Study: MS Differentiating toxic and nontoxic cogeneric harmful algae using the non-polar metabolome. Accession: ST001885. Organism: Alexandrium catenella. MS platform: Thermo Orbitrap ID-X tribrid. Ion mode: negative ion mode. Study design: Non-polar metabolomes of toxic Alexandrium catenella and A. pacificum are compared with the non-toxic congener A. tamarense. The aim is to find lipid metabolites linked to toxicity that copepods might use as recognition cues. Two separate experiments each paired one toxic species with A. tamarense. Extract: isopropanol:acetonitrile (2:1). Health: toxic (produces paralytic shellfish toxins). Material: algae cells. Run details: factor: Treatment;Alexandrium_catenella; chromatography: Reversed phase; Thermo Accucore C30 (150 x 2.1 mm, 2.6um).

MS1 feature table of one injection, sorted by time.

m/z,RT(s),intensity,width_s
819.504,151,1.0e5,5
529.031,151,8.9e4,5
865.509,152,4.2e5,4
327.290,152,2.4e5,3
537.323,152,1.7e5,5
589.314,152,1.6e5,3
586.312,152,1.4e5,3
840.442,152,1.4e5,4
1109.170,152,1.3e5,2
683.369,152,1.2e5,3
995.193,152,1.1e5,3
308.998,152,1.1e5,10
455.014,152,9.9e4,9
876.488,152,9.1e4,2
423.007,152,8.9e4,9
299.099,152,3.0e5,9
709.393,152,2.5e5,3
488.266,152,1.8e5,3
323.013,152,1.7e5,8
909.520,152,1.5e5,3
635.304,152,1.4e5,3
851.563,152,1.3e5,5
387.026,152,1.2e5,8
876.548,152,1.2e5,4
471.312,152,1.1e5,2
241.011,152,1.1e5,17
465.018,152,9.5e4,11
473.005,152,9.2e4,6
593.082,152,9.0e4,5
1265.983,152,8.8e4,6
521.328,153,3.9e5,4
655.442,153,2.4e5,3
855.595,153,2.3e5,3
1137.586,153,2.0e5,3
847.594,153,1.7e5,4
874.569,153,1.5e5,5
971.502,153,1.2e5,6
831.503,153,9.1e4,4
819.490,153,8.7e4,7
681.458,153,2.0e5,7
655.396,153,1.4e5,6
830.479,154,1.9e5,3
666.495,154,1.8e5,4
961.518,154,1.7e5,4
941.556,154,1.5e5,3
643.405,154,1.1e5,3
721.454,154,1.1e5,6
327.254,154,9.9e4,6
525.381,154,9.4e4,3
836.590,155,3.1e5,4
895.550,155,2.2e5,3
795.436,155,1.7e5,3
761.467,155,1.3e5,5
772.558,155,1.2e5,3
684.451,155,1.2e5,3
680.511,155,1.1e5,6
990.418,155,8.9e4,3
990.507,155,4.7e5,3
675.424,155,2.1e5,3
709.432,155,1.9e5,4
967.569,155,1.8e5,4
839.564,155,1.7e5,6
639.447,155,1.5e5,7
999.514,155,1.5e5,4
484.365,155,1.4e5,2
1090.503,155,1.1e5,2
982.217,155,1.1e5,3
919.547,155,1.1e5,3
881.575,155,1.0e5,8
367.285,155,1.0e5,5
655.421,156,4.9e5,3
872.536,156,4.2e5,3
829.475,156,2.6e5,6
685.407,156,2.4e5,4
574.414,156,2.4e5,3
641.381,156,2.3e5,3
927.496,156,1.8e5,4
1740.039,156,1.6e5,3
584.359,156,1.5e5,3
1091.578,156,1.4e5,3
889.584,156,1.4e5,3
703.443,156,1.3e5,7
1970.028,156,1.2e5,3
671.328,156,1.1e5,4
964.929,156,1.1e5,4
929.579,156,1.1e5,3
653.380,156,1.0e5,5
537.454,156,9.8e4,6
828.549,156,9.6e4,4
713.420,156,8.8e4,4
173.435,156,3.1e5,9
829.532,156,3.1e5,4
424.388,156,1.9e5,2
425.400,156,1.4e5,4
1045.588,156,1.3e5,3
705.458,156,1.2e5,6
495.370,156,1.1e5,5
767.510,156,1.1e5,5
843.488,156,8.8e4,5
1326.658,156,8.4e4,3
